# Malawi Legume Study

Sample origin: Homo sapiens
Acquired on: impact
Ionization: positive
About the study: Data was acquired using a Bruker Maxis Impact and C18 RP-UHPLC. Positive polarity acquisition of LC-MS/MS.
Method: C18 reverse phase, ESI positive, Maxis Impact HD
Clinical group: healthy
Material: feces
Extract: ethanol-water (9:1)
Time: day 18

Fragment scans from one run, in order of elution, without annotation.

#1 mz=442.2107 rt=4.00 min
Ion m/z|height
115.089|7
133.034|3
137.059|100
138.065|7
140.064|3
167.073|3
175.135|3
176.989|4
177.047|4
182.164|3
187.038|3
204.785|3
207.940|3
250.139|5
263.073|5
265.087|5
267.167|12
293.148|11
308.068|23
309.076|4
325.111|5
337.241|4
343.214|5
344.668|9
345.670|4
351.083|14
351.178|3
353.186|30
353.680|23
354.679|4
361.764|4
365.170|4
398.258|4
422.166|4
440.321|6
442.215|76

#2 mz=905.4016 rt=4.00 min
Ion m/z|height
227.053|4
259.103|4
277.141|4
285.114|5
332.083|3
346.156|3
355.245|3
367.072|4
444.680|4
450.247|4
465.170|3
473.239|3
477.223|4
483.271|3
494.211|4
497.546|5
532.610|4
569.244|4
581.073|4
586.086|5
597.212|3
602.378|3
604.197|3
604.706|4
607.610|4
635.720|3
640.225|3
646.999|3
679.007|3
750.284|3
752.141|3
792.677|3
799.784|4
813.989|4
901.736|4
905.401|100

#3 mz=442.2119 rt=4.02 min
Ion m/z|height
137.060|81
138.068|19
142.941|9
175.147|13
176.048|13
177.054|56
178.058|21
180.100|15
185.132|11
190.073|10
236.050|10
250.148|23
251.040|9
263.079|9
293.147|27
295.095|9
308.063|26
309.070|12
319.060|9
321.096|9
325.111|10
328.398|15
338.953|9
344.667|22
351.083|55
352.089|28
353.177|55
353.685|19
355.174|11
389.100|9
396.154|10
420.356|10
430.697|11
439.190|27
440.335|19
442.211|100

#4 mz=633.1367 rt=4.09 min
Ion m/z|height
89.059|100
102.068|22
111.074|15
117.094|15
124.082|12
133.087|50
143.066|10
146.122|8
168.104|8
171.082|8
175.088|8
177.112|52
179.127|8
206.992|8
211.119|10
212.934|8
221.136|19
234.121|9
263.801|10
276.143|9
287.682|19
295.966|8
314.104|13
331.685|12
334.953|8
343.160|14
353.230|8
380.156|11
389.158|8
405.211|9
425.169|10
427.723|10
448.252|10
490.959|8
620.139|12
629.840|9

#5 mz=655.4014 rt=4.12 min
Ion m/z|height
80.056|23
87.045|23
89.058|62
102.065|26
124.079|29
132.072|12
133.087|100
134.091|18
137.057|11
142.079|11
146.092|23
156.982|13
168.107|24
177.110|42
178.118|20
188.103|21
192.138|11
199.124|42
221.135|51
241.206|11
243.153|11
265.161|11
276.165|15
280.189|12
285.836|12
335.953|12
351.211|13
353.222|15
353.254|15
371.991|11
380.714|11
437.066|11
536.110|12
546.335|13
629.328|16
649.618|11

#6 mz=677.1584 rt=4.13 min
Ion m/z|height
80.054|11
89.060|89
102.067|31
115.075|10
117.091|8
124.080|29
133.086|100
144.078|7
146.094|20
155.100|21
164.107|12
168.108|9
177.107|24
178.118|8
190.116|7
191.124|7
199.128|8
210.117|10
221.135|19
233.802|9
236.155|9
243.151|21
265.173|11
285.856|7
286.172|9
287.045|7
300.854|7
307.170|7
320.180|10
340.930|12
355.228|7
363.221|7
503.330|7
537.974|7
611.336|7
615.363|7

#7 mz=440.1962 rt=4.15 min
Ion m/z|height
86.007|4
117.033|6
124.114|6
126.096|4
129.094|6
144.089|4
145.031|12
146.035|6
159.115|4
169.103|5
175.111|4
177.055|100
177.116|5
178.058|8
181.102|4
185.130|5
190.121|4
215.143|4
257.121|5
279.214|5
291.143|4
308.067|17
309.066|4
314.111|4
325.121|5
340.936|4
347.272|6
351.091|4
380.993|4
383.296|5
384.310|6
396.845|4
401.288|4
401.312|5
437.332|4
440.192|11

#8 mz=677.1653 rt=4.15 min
Ion m/z|height
80.053|20
87.048|26
89.059|100
102.062|29
131.073|14
133.085|77
145.027|11
168.102|22
173.113|13
175.099|22
176.092|11
177.113|59
179.054|13
199.129|35
221.129|25
229.104|12
233.068|11
243.147|20
265.153|17
279.825|12
283.091|12
289.940|12
309.203|14
318.677|13
329.119|12
348.220|16
353.261|15
399.272|17
459.667|21
520.884|13
547.205|11
581.714|12
611.170|13
656.847|13
659.057|11
675.357|12

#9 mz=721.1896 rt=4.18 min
Ion m/z|height
80.057|6
87.039|5
89.059|82
102.071|15
107.072|7
111.071|6
124.081|23
131.067|8
133.086|100
134.083|7
146.094|22
155.100|14
166.093|18
168.106|22
176.104|5
177.112|47
179.127|6
188.104|15
190.121|7
199.126|24
205.091|5
210.118|10
219.128|5
221.141|21
232.130|7
234.150|5
243.153|16
265.163|16
309.185|7
331.197|5
340.216|5
353.225|5
574.353|6
714.677|6
718.691|6
718.951|7

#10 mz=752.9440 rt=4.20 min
Ion m/z|height
80.053|11
87.041|14
89.061|54
102.067|22
117.092|20
124.080|20
133.087|100
144.077|14
146.095|9
155.102|6
166.092|7
168.108|8
177.057|7
177.113|48
199.124|17
210.116|9
219.123|7
221.140|41
223.119|5
232.131|18
243.156|15
250.831|12
254.140|7
265.164|15
283.178|6
284.213|5
287.177|7
298.273|5
353.218|6
393.222|6
538.303|5
551.312|5
595.325|5
615.372|5
701.383|5
752.953|8

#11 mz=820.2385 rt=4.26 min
Ion m/z|height
80.055|12
87.042|19
89.059|100
102.066|20
113.062|7
117.089|8
124.080|34
131.071|17
133.085|91
146.093|26
155.098|25
166.089|9
168.106|23
175.093|25
177.054|6
177.111|82
178.120|10
190.120|8
199.127|19
212.132|17
219.118|11
221.112|7
221.138|38
233.792|6
237.129|6
243.153|22
254.143|7
263.146|11
265.161|19
276.152|7
283.171|12
309.186|9
353.216|10
395.235|6
817.469|8
818.713|12

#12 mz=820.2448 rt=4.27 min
Ion m/z|height
80.054|15
87.042|23
89.059|55
90.061|10
102.067|20
117.087|10
124.080|20
131.070|9
133.085|100
144.077|5
146.093|17
155.098|17
161.119|5
168.107|6
175.089|14
177.111|62
190.119|19
199.125|24
212.135|14
213.126|6
219.117|8
221.138|25
232.134|5
243.118|5
243.153|28
265.165|26
287.182|7
309.183|12
344.899|5
361.149|5
371.235|6
458.484|5
802.721|6
814.496|5
817.511|6
818.486|5

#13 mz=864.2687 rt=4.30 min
Ion m/z|height
80.055|11
87.043|15
89.059|61
90.064|5
102.067|16
113.056|4
117.091|12
124.081|18
131.069|8
133.058|8
133.084|69
146.092|14
153.074|4
155.098|8
157.088|4
161.116|7
166.091|5
168.108|16
175.097|7
177.112|100
178.114|4
190.117|16
199.123|23
212.132|11
221.136|43
243.150|28
265.165|25
283.170|7
286.175|6
309.190|11
353.211|6
353.865|5
371.246|4
397.247|4
485.284|4
635.377|4

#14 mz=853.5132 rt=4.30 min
Ion m/z|height
80.055|24
87.043|18
89.059|62
102.069|33
117.090|14
124.082|32
133.084|100
146.095|22
155.105|15
166.091|19
177.111|53
188.106|17
221.137|46
234.145|8
243.150|43
265.163|22
283.178|11
284.142|9
309.186|21
327.204|9
330.169|12
351.200|12
359.230|11
365.218|8
405.769|10
411.220|9
573.343|11
749.442|9
755.034|10
755.712|10
769.862|11
772.477|9
833.485|11
840.864|8
851.417|9
851.749|14

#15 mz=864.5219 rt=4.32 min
Ion m/z|height
89.058|52
102.067|20
117.090|24
118.090|19
131.068|26
133.086|100
134.092|11
146.095|10
168.106|16
177.112|53
190.045|13
190.117|21
221.138|54
236.152|10
243.151|18
265.160|15
271.166|17
283.124|12
287.176|12
292.017|11
309.162|12
312.015|11
327.198|18
345.869|13
418.903|13
479.572|11
486.299|14
497.072|15
560.072|10
607.156|12
620.354|12
636.701|11
691.545|13
722.314|13
859.238|11
861.490|11

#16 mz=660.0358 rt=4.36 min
Ion m/z|height
80.053|15
87.042|12
89.058|80
102.066|24
117.090|10
124.078|37
131.066|7
133.083|100
144.073|24
146.090|20
155.097|16
166.087|32
168.104|16
175.092|8
177.108|62
178.113|7
188.100|30
190.118|9
193.108|7
199.125|6
210.114|19
221.135|31
232.124|17
235.788|6
243.144|7
254.134|10
265.137|9
265.158|10
276.150|8
309.165|9
649.860|6
657.032|11
657.196|16
657.356|14
657.526|13
657.858|8

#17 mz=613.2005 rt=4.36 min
Ion m/z|height
80.053|17
87.042|16
89.058|84
90.062|4
102.066|27
111.070|4
117.089|6
124.078|44
131.067|5
133.084|100
134.087|5
144.075|6
146.091|29
155.097|26
166.084|4
168.105|17
175.093|8
177.109|82
178.117|6
188.099|11
190.116|8
199.121|22
209.106|4
212.127|7
219.118|6
221.107|3
221.134|21
232.128|5
243.148|8
254.138|4
265.160|6
287.173|3
309.176|3

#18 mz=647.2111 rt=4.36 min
Ion m/z|height
80.053|22
87.042|13
89.058|87
102.066|21
107.068|4
111.073|4
113.057|5
117.088|12
124.078|34
131.068|9
133.083|100
134.087|6
144.074|19
146.092|31
155.096|21
166.087|15
168.104|23
175.093|6
177.109|59
178.114|4
188.101|9
190.117|9
199.121|18
210.112|8
212.127|4
219.114|6
221.133|16
232.125|10
243.148|9
251.073|3
254.140|8
265.161|11
276.152|6
279.820|3
283.173|3
353.210|3

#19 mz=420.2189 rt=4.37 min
Ion m/z|height
130.062|27
166.082|18
177.051|3
180.098|6
221.101|4
235.116|4
280.112|7
291.163|31
292.166|3
295.138|100
296.140|16
303.163|20

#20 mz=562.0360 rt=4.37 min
Ion m/z|height
80.053|34
87.043|25
89.058|92
102.066|36
117.090|8
124.078|44
131.068|7
133.083|100
134.086|10
144.075|12
146.091|38
155.094|21
159.096|4
164.100|4
166.086|12
168.104|23
175.092|5
177.108|63
178.110|3
188.098|7
190.116|9
199.122|12
221.133|23
232.123|10
235.790|3
236.120|4
243.149|6
254.135|6
265.154|5
276.153|3
298.163|4
481.258|5
560.443|3

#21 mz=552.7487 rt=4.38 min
Ion m/z|height
80.052|31
87.043|19
89.058|89
90.060|6
102.066|48
107.067|3
115.065|4
117.088|8
120.075|5
124.078|56
131.067|8
133.083|100
134.086|10
144.074|8
146.092|42
155.095|19
164.102|3
166.088|13
168.104|22
177.108|69
178.113|8
188.100|13
199.121|15
210.111|7
221.130|17
239.143|3
243.141|8
254.138|5
265.159|11
271.169|3
393.208|4
415.254|5
459.272|4
481.247|3

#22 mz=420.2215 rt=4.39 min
Ion m/z|height
130.061|15
133.100|4
166.083|23
167.087|3
180.099|10
219.098|3
221.108|4
234.112|4
235.119|4
236.120|7
249.136|6
280.115|6
291.160|19
292.174|5
295.140|100
296.141|24
303.168|5
418.259|3

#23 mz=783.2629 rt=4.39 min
Ion m/z|height
80.053|32
87.042|19
89.058|100
102.064|23
118.099|10
124.081|25
131.068|14
133.083|70
146.090|24
155.098|24
165.105|8
166.090|12
168.087|9
168.105|13
172.845|8
177.051|9
177.109|48
188.099|8
190.115|15
199.124|23
205.140|9
210.112|12
212.130|18
221.135|26
232.130|12
237.135|9
240.764|11
254.142|11
287.171|13
327.194|13
329.851|10
346.931|8
378.220|8
428.783|9
587.257|8
601.660|9

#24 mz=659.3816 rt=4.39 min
Ion m/z|height
80.053|31
87.042|25
89.058|72
90.061|4
102.066|30
115.075|4
117.091|7
118.093|4
124.079|54
131.068|17
133.083|100
134.087|5
144.073|11
146.092|29
155.097|19
166.085|9
168.104|23
177.053|5
177.109|74
178.115|9
188.100|7
190.115|8
199.121|30
219.111|5
221.135|37
232.122|7
234.141|4
235.791|5
243.145|15
253.134|4
254.143|5
262.116|4
265.159|7
279.831|4
657.188|6
657.356|4

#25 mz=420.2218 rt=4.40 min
Ion m/z|height
130.061|10
131.067|3
166.083|16
180.099|4
235.118|4
291.166|18
295.140|100
296.144|15
303.162|8

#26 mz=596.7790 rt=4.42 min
Ion m/z|height
80.053|24
87.042|15
89.058|86
90.061|5
91.072|4
102.066|36
111.072|8
124.078|48
131.069|7
133.084|100
144.075|8
146.091|32
155.099|27
159.096|8
166.089|13
168.104|32
175.089|4
177.110|78
178.114|4
188.100|16
190.118|14
199.122|9
207.788|5
210.116|8
212.127|6
221.136|22
232.127|6
234.146|4
243.147|14
265.163|5
283.175|5
287.145|4
298.167|5
354.133|4
461.282|4
507.300|4

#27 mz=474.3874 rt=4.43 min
Ion m/z|height
80.053|7
102.067|10
121.098|12
124.078|12
133.084|18
134.082|6
139.053|5
139.072|6
146.073|5
155.098|7
159.010|7
166.123|5
168.102|7
177.111|9
181.071|6
190.052|5
204.186|8
205.157|7
221.112|6
239.999|7
259.061|6
272.059|5
299.073|5
302.678|8
310.233|6
323.166|5
387.109|5
397.132|5
398.757|5
413.068|6
414.347|10
430.360|7
436.055|10
454.277|5
471.709|5
474.389|100

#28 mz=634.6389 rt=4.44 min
Ion m/z|height
80.052|16
87.042|15
89.058|100
102.066|34
111.070|9
117.090|27
124.079|29
133.085|79
146.096|31
154.092|7
155.096|17
164.098|10
166.087|22
168.104|18
175.093|9
177.109|56
178.110|7
188.102|8
190.116|13
199.124|18
207.049|8
210.116|21
221.115|8
232.124|19
243.152|20
245.138|7
251.075|10
254.136|7
257.819|7
265.145|8
265.166|9
279.817|9
283.169|8
287.151|9
410.884|9
516.868|7

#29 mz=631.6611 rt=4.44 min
Ion m/z|height
80.054|24
87.042|21
89.058|70
102.066|19
111.074|16
115.076|9
124.079|59
133.084|100
134.087|10
146.092|44
149.091|7
155.097|24
161.115|8
168.105|23
174.064|7
177.110|66
188.105|7
190.117|8
199.121|17
216.782|12
219.119|13
221.137|22
232.124|7
233.074|8
243.148|25
251.075|9
258.152|8
265.130|9
343.839|9
353.192|11
426.776|8
523.259|9
577.338|8
586.202|9
599.276|7
604.668|10

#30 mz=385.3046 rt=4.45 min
Ion m/z|height
81.068|11
93.068|6
109.096|4
129.091|7
130.099|5
133.084|4
133.103|10
145.102|8
147.113|4
149.135|7
157.099|5
159.113|13
161.130|11
171.110|6
173.132|7
185.135|5
199.144|6
215.175|6
217.193|4
227.174|8
241.190|10
253.191|7
257.188|4
279.207|5
285.235|4
296.165|5
308.242|4
327.083|4
328.200|6
341.274|5
349.282|10
367.293|5
368.192|4
368.299|8
383.260|5
385.303|100

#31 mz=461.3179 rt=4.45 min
Ion m/z|height
167.081|3
191.099|4
203.138|4
221.132|3
222.136|3
235.061|3
248.149|3
249.183|3
255.202|3
285.105|3
292.172|3
298.682|3
314.201|3
321.130|3
324.172|3
325.061|3
330.083|3
358.723|3
363.139|3
367.218|4
368.367|4
380.179|3
385.311|4
386.307|3
388.256|4
398.151|3
403.293|3
404.677|4
408.134|3
408.745|3
431.899|3
441.282|3
450.159|4
458.316|12
458.818|3
461.318|100

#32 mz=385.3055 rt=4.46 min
Ion m/z|height
85.062|10
107.082|13
111.045|9
119.083|12
129.087|21
131.989|8
133.101|13
147.112|24
149.131|8
161.129|14
162.139|9
170.132|8
173.134|12
175.148|16
181.120|9
187.064|9
214.918|8
225.169|11
227.172|18
239.174|16
241.197|15
245.220|10
279.226|13
285.253|8
308.303|9
312.261|9
323.268|14
331.261|10
337.786|8
349.286|18
357.698|10
366.728|8
367.301|13
383.255|14
383.308|12
385.307|100

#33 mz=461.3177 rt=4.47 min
Ion m/z|height
102.066|5
137.093|4
221.134|4
240.182|5
246.156|4
255.089|5
264.142|5
265.937|5
271.123|4
273.209|5
288.165|4
291.170|4
297.972|4
299.125|4
306.967|5
317.201|6
323.267|5
325.100|4
326.016|4
337.092|4
345.181|8
348.049|4
351.891|4
369.164|6
391.025|8
396.175|6
398.482|7
409.131|4
409.261|8
411.906|6
424.306|6
425.734|4
447.319|4
453.146|5
458.813|9
461.319|100

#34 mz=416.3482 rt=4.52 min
Ion m/z|height
123.110|6
151.075|5
161.130|7
197.136|9
199.111|5
201.082|4
203.121|5
209.131|4
213.160|5
219.069|7
220.043|5
255.206|6
261.087|5
262.150|5
273.223|6
278.208|6
287.012|5
300.233|6
304.162|6
312.068|4
325.067|6
358.221|6
365.271|6
367.017|5
372.276|7
374.238|5
375.241|5
383.284|6
391.942|6
398.339|12
398.370|6
398.462|6
399.344|6
413.107|7
414.250|5
416.347|100

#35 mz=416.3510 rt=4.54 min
Ion m/z|height
81.071|4
98.970|3
119.084|8
135.116|9
140.064|5
147.115|4
148.046|3
150.972|4
161.128|10
173.955|5
189.164|4
216.180|4
217.150|4
229.022|4
235.123|4
262.950|4
272.201|4
274.231|3
275.792|3
278.970|6
282.230|4
284.064|4
315.154|5
333.897|4
335.162|6
340.118|4
360.071|4
363.305|7
370.684|5
378.964|6
381.302|4
391.104|4
396.160|4
398.335|8
399.310|10
416.348|100

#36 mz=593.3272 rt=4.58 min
Ion m/z|height
89.059|5
124.075|9
133.085|7
164.069|9
165.073|3
166.082|3
180.099|100
181.103|10
303.167|80
304.171|19
305.170|5
343.160|44
344.167|29
345.152|3
466.226|3
467.233|4
468.196|4
468.244|22
469.237|4
573.269|4
586.479|3
591.302|15
593.328|20

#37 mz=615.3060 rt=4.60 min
Ion m/z|height
89.059|11
102.065|3
146.054|3
146.092|4
147.054|6
180.099|20
189.906|5
190.080|10
199.126|9
202.080|27
203.026|3
279.816|4
281.158|6
303.166|9
304.176|3
313.147|77
314.147|9
315.160|3
325.149|39
326.151|6
347.123|7
365.128|5
366.336|4
368.167|3
376.194|3
422.110|4
462.309|3
490.226|12
527.989|3
538.343|3
540.678|3
557.162|5
564.173|3
573.266|4
603.236|3
615.309|100

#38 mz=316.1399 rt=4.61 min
Ion m/z|height
106.066|6
124.075|15
129.079|5
149.060|26
150.017|4
150.056|10
175.007|7
180.062|6
180.100|100
181.101|7
182.134|5
195.025|5
196.061|11
204.026|17
219.146|5
222.044|10
228.140|11
240.050|25
241.190|5
242.062|7
244.131|5
246.154|7
258.061|13
259.066|7
259.177|5
264.168|4
265.142|5
268.098|5
268.137|5
279.216|5
281.232|5
292.985|6
295.855|5
303.171|39
304.166|5
305.120|5

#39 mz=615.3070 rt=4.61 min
Ion m/z|height
80.053|3
89.056|4
124.078|9
133.084|9
144.074|4
146.053|7
146.090|4
156.068|3
166.092|4
180.099|15
181.099|5
189.073|6
190.078|9
202.080|34
203.090|5
280.152|3
281.165|3
303.166|5
304.168|3
313.148|81
314.152|14
325.148|30
326.125|3
326.153|5
345.165|3
368.161|3
381.114|3
399.121|3
461.477|3
490.228|7
509.207|3
554.059|3
558.019|3
576.287|3
593.322|5
615.305|100

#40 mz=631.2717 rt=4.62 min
Ion m/z|height
124.082|10
133.090|17
180.097|25
188.111|14
196.033|13
224.055|17
240.046|17
243.145|10
254.071|19
328.962|10
329.109|24
338.119|13
341.111|10
343.164|10
347.120|51
348.122|15
359.122|11
361.053|10
365.134|50
366.132|15
367.126|10
377.134|22
383.130|10
388.146|11
401.133|21
402.131|12
409.704|10
421.112|15
453.196|10
507.187|15
507.524|13
508.206|22
519.477|12
550.214|10
615.295|14
631.269|100
